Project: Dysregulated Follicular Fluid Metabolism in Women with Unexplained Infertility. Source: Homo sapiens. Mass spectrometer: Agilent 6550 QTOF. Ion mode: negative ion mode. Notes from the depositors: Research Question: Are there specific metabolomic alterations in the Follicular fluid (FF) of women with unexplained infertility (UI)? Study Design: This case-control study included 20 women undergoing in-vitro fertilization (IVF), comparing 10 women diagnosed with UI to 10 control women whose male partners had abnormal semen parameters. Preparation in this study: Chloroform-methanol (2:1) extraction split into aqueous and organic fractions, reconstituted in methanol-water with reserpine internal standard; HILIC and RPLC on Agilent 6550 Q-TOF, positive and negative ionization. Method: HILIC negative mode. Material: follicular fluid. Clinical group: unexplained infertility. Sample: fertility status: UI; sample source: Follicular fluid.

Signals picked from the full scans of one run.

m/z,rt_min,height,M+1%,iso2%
158.9778,0.69,2.8e4,14,14
174.9558,0.69,2.4e4,-,-
226.9656,0.69,2.1e4,-,-
238.9310,0.69,1.9e4,-,-
170.9445,0.69,4.7e3,-,-
130.9666,0.69,3.8e3,-,-
241.0911,0.75,8.8e3,-,-
242.9430,0.75,8.0e3,-,-
991.8065,0.75,7.0e3,-,-
923.8204,0.75,7.0e3,-,-
957.8143,0.75,6.5e3,-,-
889.8258,0.75,6.5e3,-,-
855.8337,0.75,6.4e3,43,-
821.8385,0.75,5.9e3,-,-
993.8114,0.75,5.7e3,-,-
787.8450,0.75,5.6e3,-,-
719.8558,0.75,4.0e3,-,-
815.8557,0.75,2.7e3,-,-
958.3178,0.75,2.4e3,48,-
890.3280,0.75,2.4e3,-,-
721.8633,0.75,2.1e3,-,-
822.3420,0.75,1.9e3,-,-
856.3324,0.75,1.7e3,158,-
788.3494,0.75,1.7e3,-,-
829.8276,0.75,1.6e3,-,-
588.8991,0.82,2.7e5,8,3
656.8863,0.82,1.5e5,9,3
724.8736,0.82,1.2e5,10,4
792.8611,0.82,9.5e4,12,4
860.8487,0.82,8.4e4,13,4
928.8361,0.82,7.3e4,16,-
996.8234,0.82,6.5e4,15,-
894.8418,0.82,3.6e4,16,-
962.8289,0.82,3.4e4,-,-
758.8660,0.82,2.5e4,-,-
173.1037,0.82,1.6e4,-,-
963.3296,0.82,1.3e4,-,-
929.3363,0.82,1.2e4,96,-
997.3253,0.82,1.1e4,85,-
154.0615,0.82,1.1e4,-,-
